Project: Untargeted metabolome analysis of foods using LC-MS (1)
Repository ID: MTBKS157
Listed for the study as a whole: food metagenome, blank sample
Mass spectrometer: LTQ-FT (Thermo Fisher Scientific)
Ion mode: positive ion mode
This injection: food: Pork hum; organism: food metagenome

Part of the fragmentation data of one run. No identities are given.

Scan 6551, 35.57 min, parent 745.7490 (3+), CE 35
662.9938	835
663.6594	322
674.0825	498
682.9832	282
700.2849	721
730.7113	628
734.3848	999
871.6268	525
893.6821	455
911.5440	327
1001.0515	229
1001.8607	294
1031.3376	283
1049.9084	463
1099.6942	225
1324.7712	251
1971.5745	269
1976.3323	261

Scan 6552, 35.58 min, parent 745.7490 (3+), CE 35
447.5342	222
663.1913	999
664.0957	185
674.2175	492
683.2101	334
700.5184	872
730.7761	467
734.6297	792
758.4933	238
871.5852	412
893.6385	397
911.6505	201
1001.5159	380
1050.3350	514
1324.7455	226
1325.8259	209
1908.8279	186
1951.7723	222

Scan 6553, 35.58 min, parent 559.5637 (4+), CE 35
422.8030	303
449.7429	230
455.7582	917
493.6772	999
531.5665	531
633.6531	727
650.4000	376
674.1905	223
683.1917	796
688.1812	532
758.5113	488
1891.3344	209
1930.0604	595
1941.1891	339
1971.8707	920
1973.4171	307
1983.2767	242
1993.5916	697

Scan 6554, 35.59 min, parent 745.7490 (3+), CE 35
456.4651	188
662.9706	687
663.5931	498
674.2556	422
683.0421	216
700.4342	837
730.7764	405
731.6716	203
734.4733	999
758.4756	224
871.6663	335
893.5932	266
911.6160	265
1001.4454	523
1049.9153	404
1324.8485	193
1958.8846	489
1996.2018	404

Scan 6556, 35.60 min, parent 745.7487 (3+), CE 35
663.1871	881
674.2181	316
683.2816	268
700.4888	999
731.2107	245
734.3748	775
871.5356	371
893.6339	241
911.5047	245
1001.8458	258
1050.0688	322
1324.8695	276
1964.3419	225
1965.1750	627
1966.5057	324
1977.8147	281
1984.6906	813
1987.0704	999

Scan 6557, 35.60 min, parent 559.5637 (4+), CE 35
422.9293	124
449.7159	164
455.8956	999
493.5488	644
531.5182	236
574.5184	197
633.6402	320
650.3505	364
682.7650	463
683.6085	340
687.9445	230
741.4991	138
758.4999	268
1879.7815	135
1966.2037	193
1967.3248	148
1993.9680	141
1995.0178	162

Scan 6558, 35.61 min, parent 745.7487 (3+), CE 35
663.1752	999
674.2254	457
683.0038	219
683.6421	243
694.8295	210
700.6000	875
730.7975	422
734.2831	759
735.0644	225
871.6609	388
872.6714	240
893.6297	286
911.6719	222
1001.3812	475
1049.9445	515
1961.7999	998
1979.8998	282
1988.0206	431

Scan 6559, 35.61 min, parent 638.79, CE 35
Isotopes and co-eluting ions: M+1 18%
262.1693	94
375.2149	100
418.2290	28
495.1972	23
503.3400	93
511.4232	21
513.2181	122
531.1928	190
541.3265	21
599.4030	49
600.2327	29
612.6353	33
617.3030	999
620.7579	30
621.4224	245
624.3626	50
625.3347	37
629.8008	39

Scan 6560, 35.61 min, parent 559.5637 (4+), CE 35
422.9781	195
449.8399	201
455.9706	970
493.7341	999
531.7449	250
551.2360	163
574.7108	208
633.4586	151
634.1213	279
644.5097	207
650.6035	348
682.8651	430
683.7713	621
688.1149	282
739.8950	182
758.4876	329
759.4918	178
1978.8757	144

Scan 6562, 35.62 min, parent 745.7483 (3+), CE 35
624.7255	218
663.1982	841
674.1190	367
700.1616	337
700.7622	438
730.7987	420
734.5187	999
758.5197	269
871.5981	397
893.5676	297
1001.3860	431
1049.9678	420
1893.8749	759
1953.5377	389
1960.4802	993
1974.4640	232
1976.7737	215
1992.5035	599

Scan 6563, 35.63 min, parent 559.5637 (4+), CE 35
422.7239	186
449.8710	216
455.8509	806
493.5705	999
531.4951	325
574.7125	232
633.6793	417
644.6071	190
650.4296	215
682.8392	569
683.6573	402
688.0989	314
739.6959	147
758.4606	332
854.5864	144
871.5605	161
1984.7478	193
1991.3800	247

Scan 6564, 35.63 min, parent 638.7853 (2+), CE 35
375.2296	105
513.1843	115
531.3084	193
600.3378	71
617.2545	999
621.2069	165
621.8694	67
625.3901	70
642.2639	81
660.3821	964
746.3683	372
774.3955	82
859.4673	103
885.3006	119
902.5203	189
998.3484	154
1015.4084	243
1130.4148	262

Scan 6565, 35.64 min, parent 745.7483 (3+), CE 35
633.6790	155
663.2336	607
663.9604	189
674.2830	239
683.2377	191
700.5185	639
730.9726	368
734.6833	709
871.5886	210
872.6334	147
893.5616	173
1001.5176	320
1050.0697	395
1879.0040	291
1953.2596	999
1964.0831	152
1991.2977	220
1997.3855	142

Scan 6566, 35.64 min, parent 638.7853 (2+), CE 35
262.1889	81
375.2822	112
503.2498	107
513.2922	111
531.2343	199
617.3126	999
618.3665	206
621.4200	251
660.2857	847
661.3563	182
746.3661	411
774.3380	99
885.4072	77
902.3867	173
998.4772	104
1015.4197	295
1130.3546	232
1131.4984	131

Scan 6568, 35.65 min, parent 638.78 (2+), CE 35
262.1653	79
375.2567	87
503.3192	95
513.2234	120
531.2694	169
617.2828	999
621.1205	122
642.3165	98
660.2540	876
746.3525	403
774.2971	99
859.4213	105
885.3043	88
902.3500	199
998.5144	88
1015.4507	286
1113.3464	81
1130.4114	279

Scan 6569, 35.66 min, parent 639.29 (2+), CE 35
262.1093	87
375.1484	104
503.2919	100
513.2897	167
531.2617	172
617.2883	999
618.3232	193
621.4537	220
660.2586	888
661.3223	197
746.3005	389
747.3619	104
774.1674	85
902.4147	225
998.4267	133
1015.4261	217
1016.4539	103
1130.4236	278

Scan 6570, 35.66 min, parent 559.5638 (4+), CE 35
422.8099	287
446.5889	163
449.8740	242
456.0020	934
493.5944	999
531.5589	345
574.7369	190
633.7874	474
650.5562	319
682.8741	529
683.6693	443
688.3257	309
758.5259	396
759.5635	161
1982.3660	633
1987.5533	455
1988.4320	191
1989.1930	182

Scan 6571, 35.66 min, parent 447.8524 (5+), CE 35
288.2932	237
379.8353	817
422.6968	999
436.4205	341
437.6834	537
455.6624	358
574.5179	294
606.6818	169
612.6132	513
633.4565	269
634.1028	201
1974.4919	220
1976.3148	643
1979.8947	318
1984.1433	205
1987.6903	183
1991.3890	213
1993.2135	230

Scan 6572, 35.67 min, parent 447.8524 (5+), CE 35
288.2752	270
379.7263	823
422.7535	859
437.5223	518
455.5374	259
507.5712	249
574.6116	279
606.8284	226
612.5443	622
633.6182	344
1880.1708	229
1904.1976	263
1914.1223	495
1951.6981	210
1965.5071	391
1972.4674	999
1995.6166	639
1998.1224	706

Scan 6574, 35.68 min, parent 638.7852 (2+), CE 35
375.1572	99
503.3419	80
513.1597	123
531.2434	133
617.3272	999
618.4199	152
621.4205	243
660.2699	774
661.3926	167
746.3113	328
747.3591	78
774.2489	83
902.3221	163
998.6104	96
1015.4741	204
1113.3820	79
1130.3984	230
1131.5057	108

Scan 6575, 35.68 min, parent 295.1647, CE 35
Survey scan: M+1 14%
90.9506	13
118.9884	33
120.8792	17
131.9342	18
135.9323	999
166.0209	25
249.1114	282
250.2012	57
277.1525	159
278.0662	774

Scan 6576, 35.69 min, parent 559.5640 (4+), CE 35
422.7949	226
449.7950	212
455.9094	864
493.7029	999
531.6360	332
633.4402	242
634.1838	239
650.2905	200
683.2366	812
684.0332	176
688.3751	290
739.8997	239
758.5367	322
759.5089	176
1936.2990	186
1994.2225	242
1998.0583	243
1999.7795	188

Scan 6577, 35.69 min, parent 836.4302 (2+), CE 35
657.5131	209
687.3987	738
744.5795	52
763.0278	205
768.2930	104
800.6301	162
872.5471	135
928.5324	54
968.5040	55
985.5473	999
986.6880	94
998.8452	53
1015.4144	223
1113.6479	58
1128.5906	114
1297.6888	97
1396.7325	140
1397.7332	49

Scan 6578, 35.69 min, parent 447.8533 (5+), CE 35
288.2285	198
370.4060	198
379.7188	999
422.6831	739
426.9152	208
431.2407	230
436.5198	305
437.5926	653
455.6696	262
485.8252	193
531.4948	236
550.4766	266
606.7518	260
612.5602	683
633.3848	308
1939.8317	240
1980.6969	559
1995.3489	308

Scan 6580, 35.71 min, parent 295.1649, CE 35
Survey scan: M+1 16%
118.9997	17
121.0108	14
131.9389	15
135.9604	999
166.1126	12
232.0826	12
236.0536	16
249.1464	234
250.1035	55
277.1908	156
278.1031	805

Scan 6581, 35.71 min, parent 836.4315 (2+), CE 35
657.4073	150
687.3732	770
698.7700	51
754.5968	75
763.0564	130
767.1420	45
768.3980	174
784.5050	39
800.5049	184
819.0959	50
872.4557	159
898.3307	36
985.5507	999
986.6141	123
1015.4482	205
1128.2988	58
1297.6627	61
1396.7454	153

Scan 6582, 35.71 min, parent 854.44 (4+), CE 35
590.4420	167
607.4177	565
608.3895	842
618.3278	243
625.4094	465
704.2639	154
705.4132	253
717.2634	498
721.3964	372
722.3522	999
739.4625	488
926.6190	612
927.2514	298
987.7271	536
1053.1958	222
1075.3995	171
1902.6008	481
1996.9418	714

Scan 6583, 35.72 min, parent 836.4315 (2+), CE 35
657.4169	179
687.4077	755
688.5552	123
754.6000	82
763.1318	271
800.5838	100
801.4763	74
825.6508	76
872.4947	175
985.5442	999
986.5921	418
1015.4186	205
1016.4636	97
1117.3765	221
1128.4098	80
1297.6603	69
1396.7545	91
1397.8434	108

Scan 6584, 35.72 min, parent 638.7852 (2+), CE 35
531.2529	201
532.2590	131
617.2729	999
618.3176	653
621.2012	198
621.8561	134
630.0626	149
660.2366	935
661.2309	616
746.2989	378
747.2687	216
902.3777	127
998.5691	164
999.5088	147
1015.4958	169
1016.4662	273
1130.3715	157
1131.4021	201

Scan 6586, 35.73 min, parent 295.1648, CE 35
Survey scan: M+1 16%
118.9846	27
120.9314	13
135.9878	999
232.1092	12
236.1237	18
249.1275	273
250.1891	46
277.1793	179
278.1115	842

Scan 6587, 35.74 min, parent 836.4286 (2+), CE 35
657.4774	192
687.3625	776
744.6122	49
754.1840	77
763.0255	171
768.3145	98
768.9338	48
800.4758	129
872.5582	74
967.5994	87
968.7056	58
985.5146	999
986.5829	111
1015.4028	206
1016.2893	42
1128.5552	57
1297.7313	73
1396.6561	176

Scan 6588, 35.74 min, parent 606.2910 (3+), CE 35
490.2232	178
513.1652	90
531.2794	61
534.3932	183
579.6041	390
585.4769	126
588.6484	211
594.6776	999
596.7850	65
635.2570	98
643.9551	637
644.5611	220
700.5904	548
744.1402	560
792.3343	277
793.0807	68
801.2080	923
856.8101	101

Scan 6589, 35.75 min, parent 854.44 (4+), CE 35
590.3225	171
607.3958	372
608.3538	535
618.2762	363
625.3707	308
705.4553	168
717.3099	458
721.4322	263
722.4279	603
739.3571	315
926.7355	999
987.7230	465
1053.2493	248
1075.1533	120
1265.5021	159
1934.8900	153
1948.5706	548
1982.4408	303

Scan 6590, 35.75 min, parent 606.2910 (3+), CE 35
513.3209	94
528.6601	69
531.2737	78
534.4812	78
562.2485	82
579.4019	218
580.0912	142
585.3564	132
594.8937	867
644.1799	773
700.3771	286
701.1198	246
744.1797	448
745.0766	69
792.2828	212
793.0633	101
801.2561	999
802.1855	88

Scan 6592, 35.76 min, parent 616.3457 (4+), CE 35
533.9371	111
555.2512	216
562.1495	189
566.4861	118
583.5670	657
594.2644	999
600.4932	119
679.3113	683
740.2003	487
749.3646	618
777.8041	257
791.9030	137
1929.1843	204
1935.9514	101
1945.1989	148
1989.9226	299
1996.6072	197
1998.7283	124

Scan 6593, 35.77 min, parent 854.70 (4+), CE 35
590.2309	155
607.3525	325
608.4401	520
618.4750	689
625.4208	164
717.3736	799
721.3857	219
722.3525	588
739.3996	173
878.3091	140
889.4726	165
926.6071	999
927.2666	734
987.7410	917
1053.2833	378
1075.4171	349
1956.7151	497
1994.0614	223

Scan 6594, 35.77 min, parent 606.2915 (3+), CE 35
513.3292	106
534.5052	79
555.7631	100
557.0869	63
579.6236	296
584.8771	58
589.2911	117
594.6651	738
595.3718	137
635.3326	123
644.0864	805
644.9344	153
700.6558	448
731.0673	95
744.1961	411
792.3524	285
793.1786	149
801.2687	999

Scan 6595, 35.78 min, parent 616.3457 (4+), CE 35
555.2076	378
562.1340	152
566.2167	103
576.5889	174
583.0181	136
583.6307	999
594.1707	901
600.2188	101
679.2033	477
740.1197	685
749.2180	569
777.2175	207
777.9833	553
1892.0419	176
1895.9066	423
1982.6183	250
1983.3000	368
1989.5206	106

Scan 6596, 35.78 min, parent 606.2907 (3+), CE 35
489.3597	93
490.2618	281
513.3115	97
528.6500	83
531.3821	80
534.4781	77
562.2305	94
579.4669	378
580.2926	144
588.8343	145
594.7538	918
644.1232	999
700.7253	511
744.0494	390
744.6880	96
792.4241	335
801.0190	616
801.6491	243

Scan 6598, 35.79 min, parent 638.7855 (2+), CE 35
262.1838	107
375.2656	89
503.4240	92
513.2084	100
531.1986	153
617.3390	999
618.3604	361
621.5240	188
660.3112	889
661.3621	347
746.3251	325
747.3204	173
902.4158	194
903.3873	139
1015.3655	213
1016.4523	160
1130.4098	173
1131.4197	193

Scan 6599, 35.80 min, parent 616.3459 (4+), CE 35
555.3979	268
562.1076	156
583.6111	843
594.3329	999
595.5370	68
679.3453	793
704.5510	77
739.8127	185
740.4553	389
749.3785	707
750.7556	72
777.7979	375
792.1182	130
1930.1877	71
1955.4929	77
1956.1346	170
1965.6617	257
1998.3289	91

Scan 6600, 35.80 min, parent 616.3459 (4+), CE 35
555.1091	305
562.0927	154
576.6268	143
583.5862	998
594.1017	714
595.1786	80
655.4301	99
679.2059	396
740.0515	657
749.2016	562
777.8273	427
791.8846	99
1903.4954	121
1973.4630	536
1977.7966	103
1978.4657	174
1994.4340	146
1999.7024	999

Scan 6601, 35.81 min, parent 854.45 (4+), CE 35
607.5059	99
608.3545	126
618.2411	156
625.4877	67
717.3068	214
722.4502	157
739.4718	91
926.6292	306
927.2414	144
987.7162	323
1053.1112	102
1075.5593	62
1265.6149	89
1954.3362	482
1963.3959	443
1970.5402	999
1996.3661	258
1999.5740	64

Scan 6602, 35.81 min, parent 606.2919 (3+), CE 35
491.3141	97
528.5308	95
534.5217	73
556.2625	95
579.3698	173
585.3838	136
594.8209	783
643.9575	432
644.5853	301
662.7064	134
700.6330	260
701.5179	90
731.2386	122
744.2416	416
758.7059	84
792.5810	224
801.2562	999
802.1394	180

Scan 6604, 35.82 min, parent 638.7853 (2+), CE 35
503.2158	152
513.2519	144
514.3583	118
531.2013	201
617.3143	999
618.3550	731
619.2704	193
621.6711	371
630.2239	132
660.2152	844
661.2758	576
746.3326	296
747.3698	251
903.4643	243
1015.4971	182
1016.5184	372
1130.3438	124
1131.4355	295

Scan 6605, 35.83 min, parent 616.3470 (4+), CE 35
555.0959	168
562.0333	147
566.4240	166
583.6089	773
594.2692	999
600.6523	199
679.3203	954
739.9971	586
740.8040	162
749.3420	885
777.7718	447
1906.8783	218
1953.4714	159
1972.3270	574
1977.2880	618
1980.2675	205
1991.9626	156
1995.8098	155

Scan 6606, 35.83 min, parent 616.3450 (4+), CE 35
555.3636	180
562.3207	227
583.6270	876
594.2745	999
679.3732	708
739.9966	340
749.4210	836
777.7998	265
1878.4861	316
1949.8538	120
1953.5302	134
1968.4333	154
1969.5857	198
1972.3644	443
1974.8762	102
1997.1976	132
1998.5626	199
1999.7377	180

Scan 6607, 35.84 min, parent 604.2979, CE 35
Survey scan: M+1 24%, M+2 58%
326.2507	66
360.2886	79
441.1495	45
442.7948	33
461.2890	111
489.1884	999
517.2756	40
533.0908	24
542.4988	39
543.8740	25
567.3160	40
569.6794	37
572.4128	28
582.1453	54
583.1583	26
586.1006	83
591.6542	33
592.2580	65

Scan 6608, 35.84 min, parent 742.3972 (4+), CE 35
653.1397	270
700.5827	98
712.8231	268
713.4428	289
719.0956	999
813.4456	451
814.4569	99
880.8530	120
978.6552	212
979.3157	397
1011.5751	98
1068.9232	167
1077.7535	290
1078.4011	433
1960.6124	235
1964.7491	200
1978.4066	125
1998.9923	141

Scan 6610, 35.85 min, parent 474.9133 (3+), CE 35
326.1862	39
339.2992	54
426.1490	805
432.1971	69
438.1409	108
439.0631	42
456.1897	176
457.4273	72
463.7220	54
525.4506	48
526.3603	37
565.2369	53
581.4005	155
590.0927	634
618.5077	49
629.6913	130
638.4271	999
639.0905	751

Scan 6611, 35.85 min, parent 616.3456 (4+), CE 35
555.2283	402
576.7191	152
583.1112	226
583.7165	999
594.2277	545
655.2722	157
679.1620	231
740.0447	809
749.3082	292
777.7624	541
1930.0878	171
1948.0247	189
1955.5624	193
1974.4778	159
1978.9838	400
1982.6848	209
1986.5844	181
1993.9332	270

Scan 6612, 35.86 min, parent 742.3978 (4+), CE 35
653.0179	356
713.1425	249
719.1696	999
813.3987	282
978.6555	240
979.2714	300
1077.9006	549
1877.6002	371
1923.0754	176
1925.6306	168
1936.2037	243
1950.7780	159
1953.1442	330
1957.0110	161
1973.6874	237
1981.3646	357
1992.2850	594
1993.8693	983

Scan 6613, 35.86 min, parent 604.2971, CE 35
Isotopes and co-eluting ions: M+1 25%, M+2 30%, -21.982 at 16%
227.2149	40
326.2693	44
360.2115	114
441.3165	40
461.2590	128
471.3032	46
489.2661	999
498.1693	48
513.9699	33
567.2554	34
568.2492	43
569.1149	30
579.1746	41
583.2903	31
585.5203	49
586.3955	53
591.6300	32
595.9877	47

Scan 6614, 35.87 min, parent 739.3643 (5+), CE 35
687.7170	64
710.0778	144
713.4405	196
723.7144	45
798.6588	94
827.1676	104
859.2521	503
871.1675	62
887.2551	138
888.1888	50
891.5017	999
1834.4750	49
1949.0214	138
1971.4226	178
1974.7906	151
1979.2250	44
1982.7413	196
1983.7789	104

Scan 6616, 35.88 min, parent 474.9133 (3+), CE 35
420.8056	39
426.1921	465
431.9740	22
432.9146	16
456.1848	29
457.2813	35
463.3776	17
525.5641	53
580.9085	72
581.6487	38
590.1102	351
591.1021	43
618.2996	22
620.4645	20
629.8111	48
630.5584	62
638.6678	999
639.5582	187

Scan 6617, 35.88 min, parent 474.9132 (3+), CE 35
232.1588	23
420.2670	28
426.1344	400
432.2981	24
438.2159	56
456.2005	92
457.4078	42
463.6334	42
525.5958	56
581.6226	69
587.7876	21
590.1141	392
618.4208	22
620.4743	22
629.7806	74
630.7759	22
638.6451	999
639.4783	66

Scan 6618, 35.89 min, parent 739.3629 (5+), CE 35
709.6867	129
713.4896	244
798.9570	107
827.1176	84
859.2169	277
871.0465	76
887.5743	111
891.5603	999
1869.7269	175
1883.2501	77
1897.5154	222
1924.0911	97
1930.3275	72
1968.0289	198
1971.0289	510
1972.9244	96
1981.6122	196
1982.5262	210

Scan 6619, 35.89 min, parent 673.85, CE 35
584.9236	82
592.0008	78
603.9309	300
607.2084	86
613.2606	155
613.9815	147
622.5381	638
623.2784	154
633.4116	146
635.0569	116
643.4760	87
646.6834	89
649.4301	999
658.3951	114
660.4383	408
661.2579	177
664.1337	159
664.9672	490

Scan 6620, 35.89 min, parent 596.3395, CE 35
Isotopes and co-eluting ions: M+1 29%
230.1218	63
268.1456	38
329.2933	44
339.3154	152
365.1073	165
367.1812	229
419.2640	38
436.1575	263
453.3303	84
464.3324	825
481.2761	999
538.9337	58
561.5595	38
579.3939	147
581.9108	61
583.2845	60
586.6506	100
587.6385	41

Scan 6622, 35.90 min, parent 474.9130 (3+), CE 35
232.0943	23
245.2307	23
410.3458	21
420.3489	47
426.1594	417
432.1652	24
438.0538	32
456.2829	66
457.2646	22
463.6833	28
525.4556	34
581.0886	84
582.0414	23
590.1074	361
618.3828	26
629.9812	38
638.6753	999
639.4725	45
